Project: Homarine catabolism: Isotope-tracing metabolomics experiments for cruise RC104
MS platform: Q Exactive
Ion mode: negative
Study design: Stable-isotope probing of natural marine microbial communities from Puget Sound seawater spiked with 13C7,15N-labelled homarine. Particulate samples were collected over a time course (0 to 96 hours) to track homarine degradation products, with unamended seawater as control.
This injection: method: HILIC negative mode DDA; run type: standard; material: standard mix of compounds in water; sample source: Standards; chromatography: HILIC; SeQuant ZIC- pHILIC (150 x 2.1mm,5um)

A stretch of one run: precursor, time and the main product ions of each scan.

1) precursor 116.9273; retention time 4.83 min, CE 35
<MZ>65.0709 73.0283 90.0085 99.9246 116.9274</MZ>
<I>7 17 14 197 1000</I>

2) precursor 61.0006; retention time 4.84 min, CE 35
<MZ>60.9919</MZ>
<I>1000</I>

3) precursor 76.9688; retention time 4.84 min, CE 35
<MZ>59.9661 59.9841 76.9688</MZ>
<I>33 21 1000</I>

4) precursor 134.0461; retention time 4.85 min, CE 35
<MZ>92.0242 107.0352 134.0462</MZ>
<I>44 211 1000</I>

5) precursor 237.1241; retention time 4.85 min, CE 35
<MZ>133.1258 150.1280 178.0941 179.1071 192.0618 193.1341 214.8090 224.1438 225.8736 237.1243</MZ>
<I>6 18 6 11 6 73 77 7 6 1000</I>

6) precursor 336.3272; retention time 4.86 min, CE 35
<MZ>58.0285 74.0078 74.1002 105.8812 158.8094 180.8018 184.9899 257.0517 302.0158 336.3275</MZ>
<I>42 23 16 16 16 15 15 16 26 1000</I>

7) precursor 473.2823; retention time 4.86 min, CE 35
<MZ>186.1427 205.1593 327.3945 435.4162 436.3959 457.2522 473.2830</MZ>
<I>6 76 7 6 7 40 1000</I>

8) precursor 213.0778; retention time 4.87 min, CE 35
<MZ>63.9612 64.9691 92.0494 93.0528 141.0007 142.0043 147.0999 149.1156 157.0153 213.0781</MZ>
<I>98 214 30 31 39 48 69 120 26 1000</I>

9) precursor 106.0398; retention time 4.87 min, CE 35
<MZ>64.0181 65.0133 79.0289 88.9376 106.0399</MZ>
<I>114 156 10 7 1000</I>

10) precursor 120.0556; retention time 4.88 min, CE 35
<MZ>61.9871 65.9972 73.9041 93.0333 120.0556</MZ>
<I>49 40 45 46 1000</I>

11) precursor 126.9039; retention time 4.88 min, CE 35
<MZ>126.9040</MZ>
<I>1000</I>

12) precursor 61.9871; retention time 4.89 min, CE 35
<MZ>60.9919 61.9872 61.9952</MZ>
<I>5 1000 330</I>

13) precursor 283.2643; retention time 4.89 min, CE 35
<MZ>283.2643</MZ>
<I>1000</I>

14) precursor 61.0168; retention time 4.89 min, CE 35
<MZ>60.9919</MZ>
<I>1000</I>

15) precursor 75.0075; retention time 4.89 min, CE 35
<MZ>56.2649 59.9661 60.4737 64.9682 65.1394 66.9055 69.8679 75.0076</MZ>
<I>35 282 41 43 48 35 42 1000</I>

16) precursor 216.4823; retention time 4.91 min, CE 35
<MZ>64.9304 66.9648 68.9644 76.9322 85.1207 134.0465 144.0082 145.0115</MZ>
<I>277 332 422 342 330 713 1000 418</I>

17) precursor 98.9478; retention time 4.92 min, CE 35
<MZ>81.8700 82.9529 98.9479</MZ>
<I>6 21 1000</I>

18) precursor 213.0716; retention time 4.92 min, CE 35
<MZ>63.9612 64.9691 92.0493 93.0527 136.0428 141.0007 142.0043 147.0999 149.1156 157.0151</MZ>
<I>470 1000 146 180 128 187 214 323 568 131</I>

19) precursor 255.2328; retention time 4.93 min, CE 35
<MZ>255.0889 255.2330</MZ>
<I>13 1000</I>

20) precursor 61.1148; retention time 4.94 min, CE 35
<MZ>60.9919</MZ>
<I>1000</I>

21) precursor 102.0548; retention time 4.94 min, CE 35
<MZ>51.0002 61.9872 73.0283 79.0024 96.9563 102.0549</MZ>
<I>36 75 575 35 36 1000</I>

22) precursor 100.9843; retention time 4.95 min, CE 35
<MZ>56.9946 58.0286 60.9920 84.9499</MZ>
<I>1000 660 332 259</I>

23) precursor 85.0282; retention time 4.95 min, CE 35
<MZ>84.9501 84.9895 85.0034 85.0283</MZ>
<I>74 231 59 1000</I>

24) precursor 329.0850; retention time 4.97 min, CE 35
<MZ>61.9872 134.0462 135.0497 187.9993</MZ>
<I>1000 111 111 78</I>

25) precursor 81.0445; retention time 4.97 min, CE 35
<MZ>64.0181 65.0133 81.0446</MZ>
<I>54 191 1000</I>

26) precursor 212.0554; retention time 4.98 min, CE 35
<MZ>63.9613 64.9691 92.0494 93.0333 134.0271 136.0428 141.0006 146.0966 148.1123 156.0117</MZ>
<I>466 1000 304 36 40 214 425 382 607 192</I>

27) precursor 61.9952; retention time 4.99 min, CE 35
<MZ>60.9919 61.9872 61.9952</MZ>
<I>6 1000 393</I>

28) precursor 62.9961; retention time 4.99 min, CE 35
<MZ>60.9919 62.9962</MZ>
<I>5 1000</I>

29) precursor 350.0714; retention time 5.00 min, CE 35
<MZ>81.9731 134.0463 142.1632 156.0283 174.0388 187.9992 227.0105 227.0224 288.0716 294.0966</MZ>
<I>67 1000 62 140 278 406 73 70 173 65</I>

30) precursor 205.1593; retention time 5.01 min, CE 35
<MZ>56.9946 166.0536 189.1279 205.1593</MZ>
<I>15 31 6 1000</I>

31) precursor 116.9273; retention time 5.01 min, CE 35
<MZ>57.0333 73.0283 90.0085 99.9246 116.9274</MZ>
<I>7 34 17 203 1000</I>

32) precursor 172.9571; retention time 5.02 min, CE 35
<MZ>154.9466 172.9573</MZ>
<I>1000 323</I>

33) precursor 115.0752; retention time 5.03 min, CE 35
<MZ>65.0008 66.0129 71.0126 71.0490 73.0395 115.0753</MZ>
<I>35 30 109 90 77 1000</I>

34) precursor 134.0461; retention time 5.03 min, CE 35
<MZ>92.0242 107.0352 134.0462</MZ>
<I>46 205 1000</I>

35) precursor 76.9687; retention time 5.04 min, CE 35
<MZ>59.9661 59.9841 76.9688</MZ>
<I>30 9 1000</I>

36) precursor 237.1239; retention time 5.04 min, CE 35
<MZ>76.9977 124.0759 178.0951 179.1072 193.1340 205.1510 237.1243</MZ>
<I>5 5 6 9 61 7 1000</I>

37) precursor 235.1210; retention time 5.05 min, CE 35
<MZ>177.0914 190.0993 207.1384 216.1031 217.0867 217.1106 218.0945 220.0977 220.1465 235.1212</MZ>
<I>318 27 30 20 46 46 141 40 23 1000</I>

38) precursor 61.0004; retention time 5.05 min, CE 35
<MZ>60.9919</MZ>
<I>1000</I>

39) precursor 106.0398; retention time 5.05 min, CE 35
<MZ>59.9953 64.0180 65.0133 79.0290 83.0564 106.0399</MZ>
<I>18 94 138 6 6 1000</I>

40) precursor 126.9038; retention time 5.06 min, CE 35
<MZ>126.9040</MZ>
<I>1000</I>

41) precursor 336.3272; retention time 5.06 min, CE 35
<MZ>58.0286 83.0821 139.0821 150.8530 159.8226 218.9253 218.9381 274.8814 321.0735 336.3274</MZ>
<I>26 16 17 16 15 34 51 30 16 1000</I>

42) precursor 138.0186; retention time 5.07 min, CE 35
<MZ>64.0530 67.0140 108.0205 123.0582 138.0187</MZ>
<I>30 32 344 32 1000</I>

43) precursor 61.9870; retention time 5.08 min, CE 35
<MZ>60.9919 61.9872 61.9952</MZ>
<I>7 1000 424</I>

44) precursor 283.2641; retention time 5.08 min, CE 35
<MZ>283.2643</MZ>
<I>1000</I>

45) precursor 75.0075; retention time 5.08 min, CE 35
<MZ>50.8450 51.6457 54.3234 54.5921 54.8904 56.0235 59.9661 70.3784 75.0075</MZ>
<I>38 41 46 41 43 42 284 41 1000</I>

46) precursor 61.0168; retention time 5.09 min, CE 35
<MZ>60.9919</MZ>
<I>1000</I>

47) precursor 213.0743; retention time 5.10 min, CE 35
<MZ>63.9613 64.9691 92.0494 93.0527 136.0428 141.0007 142.0042 147.0999 149.1156 213.0781</MZ>
<I>93 199 27 33 27 29 45 69 116 1000</I>

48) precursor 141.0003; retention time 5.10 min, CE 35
<MZ>63.9408 63.9612 73.9304 74.9926 93.0335 94.0012 138.8812 141.0008</MZ>
<I>65 380 68 1000 81 66 68 337</I>

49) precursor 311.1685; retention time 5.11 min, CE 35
<MZ>166.0538 183.0116 184.0192 188.9388 198.0352 204.9125 206.9494 222.0189 222.0295 311.1689</MZ>
<I>15 166 41 39 11 24 23 15 15 1000</I>

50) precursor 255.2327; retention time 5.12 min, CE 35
<MZ>216.9983 255.2329</MZ>
<I>9 1000</I>

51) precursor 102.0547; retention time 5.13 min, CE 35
<MZ>61.9872 73.0283 76.8923 82.1158 102.0549</MZ>
<I>108 697 31 34 1000</I>

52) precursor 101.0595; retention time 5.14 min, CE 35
<MZ>56.9946 58.0287 60.9919 84.9500 101.0596</MZ>
<I>205 44 50 63 1000</I>

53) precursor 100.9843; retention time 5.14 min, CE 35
<MZ>56.9412 56.9945 57.0333 58.0286 60.9919 61.9068 71.0505 77.0815 84.9503 92.0263</MZ>
<I>175 1000 333 229 432 232 267 226 266 224</I>

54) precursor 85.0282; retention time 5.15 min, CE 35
<MZ>59.0430 73.8882 80.9111 85.0283</MZ>
<I>42 55 51 1000</I>

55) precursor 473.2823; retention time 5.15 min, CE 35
<MZ>64.9672 77.0294 100.0940 158.8600 205.1595 250.2041 286.1165 330.6948 457.2517 473.2829</MZ>
<I>6 7 6 8 84 6 8 7 47 1000</I>

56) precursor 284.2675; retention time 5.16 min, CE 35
<MZ>53.9874 60.0919 79.0283 107.0465 146.9306 247.1636 284.2677</MZ>
<I>6 6 6 5 6 6 1000</I>

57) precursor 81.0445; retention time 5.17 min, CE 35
<MZ>64.0181 65.0133 81.0446</MZ>
<I>49 186 1000</I>

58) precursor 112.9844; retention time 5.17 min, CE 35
<MZ>68.9945 112.9844</MZ>
<I>1000 44</I>

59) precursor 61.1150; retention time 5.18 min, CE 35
<MZ>60.9919</MZ>
<I>1000</I>

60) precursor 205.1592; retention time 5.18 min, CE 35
<MZ>56.9946 166.0536 189.1278 205.1593</MZ>
<I>24 25 6 1000</I>

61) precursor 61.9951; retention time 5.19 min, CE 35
<MZ>60.9920 61.9872 61.9952</MZ>
<I>7 1000 407</I>

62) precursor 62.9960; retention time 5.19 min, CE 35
<MZ>60.9920 62.9962</MZ>
<I>6 1000</I>

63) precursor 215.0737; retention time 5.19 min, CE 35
<MZ>65.9570 66.9649 93.0528 138.0385 142.9964 143.9999 147.0999 149.1156 159.0110 215.0737</MZ>
<I>118 212 34 27 40 52 85 126 28 1000</I>

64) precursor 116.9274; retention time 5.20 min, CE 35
<MZ>71.0491 73.0283 90.0085 99.9247 116.9274</MZ>
<I>7 20 10 182 1000</I>

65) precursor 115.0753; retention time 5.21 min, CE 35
<MZ>67.8878 71.0126 71.0490 73.0395 76.9065 85.9334 88.0946 97.9302 104.9847 115.0753</MZ>
<I>29 71 88 49 32 31 29 36 36 1000</I>

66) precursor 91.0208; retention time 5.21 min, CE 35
<MZ>50.0024 59.0127 59.9661 64.0181 74.9895 75.9610 91.0210</MZ>
<I>288 35 192 70 1000 133 426</I>

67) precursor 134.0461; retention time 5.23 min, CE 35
<MZ>92.0242 107.0352 134.0462</MZ>
<I>44 201 1000</I>

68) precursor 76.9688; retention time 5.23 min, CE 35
<MZ>59.9661 59.9841 76.9688</MZ>
<I>32 21 1000</I>

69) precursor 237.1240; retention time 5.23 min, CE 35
<MZ>150.1277 179.1069 193.1339 219.8869 237.1243</MZ>
<I>9 12 55 22 1000</I>

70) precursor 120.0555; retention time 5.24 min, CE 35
<MZ>54.8996 61.9871 62.0588 79.0289 79.0997 92.8774 93.0334 114.1237 120.0556</MZ>
<I>37 94 41 54 38 61 44 43 1000</I>

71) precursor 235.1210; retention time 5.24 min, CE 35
<MZ>177.0915 190.0994 207.1388 216.1027 217.0870 217.1105 218.0946 220.0979 220.1468 235.1213</MZ>
<I>319 25 29 18 44 52 130 46 18 1000</I>

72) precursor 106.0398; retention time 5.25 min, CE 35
<MZ>64.0181 65.0133 78.0288 106.0399</MZ>
<I>107 128 8 1000</I>

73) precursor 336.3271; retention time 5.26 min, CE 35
<MZ>58.0286 137.8390 145.1073 192.0971 218.0789 254.9064 272.9656 274.8810 309.7031 336.3274</MZ>
<I>42 15 16 15 18 22 23 19 19 1000</I>

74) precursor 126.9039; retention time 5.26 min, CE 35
<MZ>66.0632 78.9215 126.9040</MZ>
<I>7 8 1000</I>

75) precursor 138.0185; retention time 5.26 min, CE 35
<MZ>63.9337 65.0942 85.9327 93.1263 95.9101 108.0205 115.1526 123.8661 138.0187</MZ>
<I>30 30 29 33 31 389 36 32 1000</I>

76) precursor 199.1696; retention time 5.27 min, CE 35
<MZ>86.8887 104.9780 180.9430 199.1699</MZ>
<I>22 21 24 1000</I>

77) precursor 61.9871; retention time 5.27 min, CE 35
<MZ>60.9919 61.9872 61.9952</MZ>
<I>6 1000 425</I>

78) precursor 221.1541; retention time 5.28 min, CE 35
<MZ>70.9683 127.0754 164.0833 205.1223 207.1391 217.9902 221.1544</MZ>
<I>5 6 13 6 9 27 1000</I>

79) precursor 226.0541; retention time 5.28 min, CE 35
<MZ>57.0334 61.9871 81.0823 92.0492 141.0007 156.0117 226.0541</MZ>
<I>982 99 31 68 271 1000 512</I>

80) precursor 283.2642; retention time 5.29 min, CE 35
<MZ>283.2643</MZ>
<I>1000</I>

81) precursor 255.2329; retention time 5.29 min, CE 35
<MZ>255.2330</MZ>
<I>1000</I>

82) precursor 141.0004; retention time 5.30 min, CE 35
<MZ>60.9039 63.9613 63.9741 74.9927 141.0008</MZ>
<I>49 273 46 1000 300</I>

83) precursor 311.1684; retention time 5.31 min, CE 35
<MZ>56.9945 73.9273 149.0966 166.0531 183.0115 184.0191 188.9387 204.9129 206.9495 311.1687</MZ>
<I>11 10 9 24 195 19 55 21 19 1000</I>

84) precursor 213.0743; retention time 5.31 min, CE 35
<MZ>63.9612 64.9690 92.0493 93.0527 136.0428 141.0005 142.0041 147.0999 149.1156 213.0780</MZ>
<I>102 198 30 34 28 37 50 71 123 1000</I>

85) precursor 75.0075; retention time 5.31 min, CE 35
<MZ>56.2303 56.8842 56.8916 59.9661 62.8100 65.3020 65.7628 67.5983 68.1594 75.0076</MZ>
<I>41 38 37 250 50 46 40 43 48 1000</I>

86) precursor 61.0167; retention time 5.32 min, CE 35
<MZ>60.9919</MZ>
<I>1000</I>

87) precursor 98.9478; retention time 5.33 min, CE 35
<MZ>82.9530 98.9479</MZ>
<I>17 1000</I>

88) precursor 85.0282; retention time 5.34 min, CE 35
<MZ>58.9098 80.9138 85.0283</MZ>
<I>41 43 1000</I>

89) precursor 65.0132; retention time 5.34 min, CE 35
<MZ>64.0054 64.9414 64.9690 65.0133</MZ>
<I>15 9 20 1000</I>

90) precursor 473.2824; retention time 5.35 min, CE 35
<MZ>77.0157 205.1594 227.0172 267.1161 274.2262 364.6581 390.0680 457.2521 458.2630 473.2829</MZ>
<I>6 78 7 7 7 7 6 40 9 1000</I>

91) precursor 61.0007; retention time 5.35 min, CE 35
<MZ>60.9919</MZ>
<I>1000</I>

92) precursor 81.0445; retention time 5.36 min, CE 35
<MZ>64.0181 65.0133 81.0446</MZ>
<I>49 200 1000</I>

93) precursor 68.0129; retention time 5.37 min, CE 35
<MZ>50.0024 62.5881 64.9591 65.9973 68.0130</MZ>
<I>379 16 17 32 1000</I>

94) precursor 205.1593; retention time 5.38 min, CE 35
<MZ>56.9946 59.9841 166.0536 189.1281 205.1594</MZ>
<I>35 5 39 5 1000</I>

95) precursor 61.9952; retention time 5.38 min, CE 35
<MZ>60.9920 61.9872 61.9952</MZ>
<I>7 1000 423</I>

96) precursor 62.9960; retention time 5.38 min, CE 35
<MZ>62.9962</MZ>
<I>1000</I>

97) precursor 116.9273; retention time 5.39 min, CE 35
<MZ>57.0334 73.0283 90.0085 99.9246 116.9274</MZ>
<I>7 18 7 197 1000</I>

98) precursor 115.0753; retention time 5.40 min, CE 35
<MZ>71.0126 71.0490 73.0395 75.9526 76.9887 97.9299 115.0753</MZ>
<I>109 142 88 38 40 69 1000</I>

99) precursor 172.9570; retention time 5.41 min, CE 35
<MZ>76.9687 154.9465 172.9572</MZ>
<I>31 1000 300</I>

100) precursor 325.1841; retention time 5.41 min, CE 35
<MZ>65.0026 128.8770 183.0115 184.0193 208.7911 216.0102 227.0083 239.0755 300.2775 325.1845</MZ>
<I>11 11 141 23 10 14 14 10 13 1000</I>

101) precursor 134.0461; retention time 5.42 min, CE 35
<MZ>92.0243 107.0353 134.0463</MZ>
<I>48 207 1000</I>

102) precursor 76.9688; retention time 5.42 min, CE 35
<MZ>59.9661 59.9841 76.9688</MZ>
<I>32 16 1000</I>

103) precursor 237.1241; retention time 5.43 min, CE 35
<MZ>109.8499 150.1283 179.0963 179.1060 193.1341 237.1243</MZ>
<I>5 10 7 6 76 1000</I>

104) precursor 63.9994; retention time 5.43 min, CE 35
<MZ>53.5121 60.9920 63.9995</MZ>
<I>25 25 1000</I>

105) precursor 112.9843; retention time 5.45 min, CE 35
<MZ>68.9945 112.9843</MZ>
<I>1000 40</I>

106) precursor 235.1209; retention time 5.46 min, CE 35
<MZ>177.0914 190.0993 207.1386 216.1027 217.0867 217.1102 218.0945 220.0975 220.1460 235.1212</MZ>
<I>320 17 39 19 39 51 123 54 24 1000</I>

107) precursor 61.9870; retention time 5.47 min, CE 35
<MZ>60.9919 61.9872 61.9952</MZ>
<I>8 1000 426</I>

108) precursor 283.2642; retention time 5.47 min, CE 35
<MZ>218.1253 283.2643</MZ>
<I>6 1000</I>

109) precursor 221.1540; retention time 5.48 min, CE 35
<MZ>121.0284 134.0353 164.0831 207.1385 215.8149 215.8282 221.1544</MZ>
<I>7 6 8 14 25 23 1000</I>

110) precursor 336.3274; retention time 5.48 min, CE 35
<MZ>58.0286 123.9691 163.9867 218.7439 245.2415 254.9069 274.8814 318.8878 336.3276</MZ>
<I>51 17 15 91 16 22 48 50 1000</I>

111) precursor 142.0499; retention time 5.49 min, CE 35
<MZ>59.8981 65.9337 75.9934 76.9902 84.0708 109.8682 142.0500</MZ>
<I>28 27 92 56 30 28 1000</I>

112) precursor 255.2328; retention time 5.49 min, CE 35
<MZ>255.2329</MZ>
<I>1000</I>

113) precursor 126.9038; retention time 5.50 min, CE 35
<MZ>79.8864 86.9740 126.9040</MZ>
<I>11 9 1000</I>

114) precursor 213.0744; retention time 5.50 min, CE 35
<MZ>63.9612 64.9691 92.0493 93.0527 136.0428 141.0006 142.0042 147.0999 149.1156 213.0781</MZ>
<I>94 205 33 36 28 35 53 76 121 1000</I>

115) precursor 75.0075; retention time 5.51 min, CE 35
<MZ>51.2098 52.7092 55.6253 55.6902 59.9662 64.8933 75.0076</MZ>
<I>34 40 39 36 250 40 1000</I>

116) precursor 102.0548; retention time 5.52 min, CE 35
<MZ>51.9585 53.0427 59.8976 61.9872 73.0284 84.1083 87.9072 102.0550</MZ>
<I>31 31 34 220 655 32 34 1000</I>

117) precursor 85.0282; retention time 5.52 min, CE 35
<MZ>52.5462 53.3137 63.4146 66.0188 67.2091 70.5568 73.7608 80.4047 85.0283</MZ>
<I>49 49 55 48 44 49 56 46 1000</I>

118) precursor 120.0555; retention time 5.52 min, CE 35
<MZ>61.9872 64.9013 76.9339 79.0291 93.0085 103.9188 120.0557</MZ>
<I>69 37 37 48 40 45 1000</I>
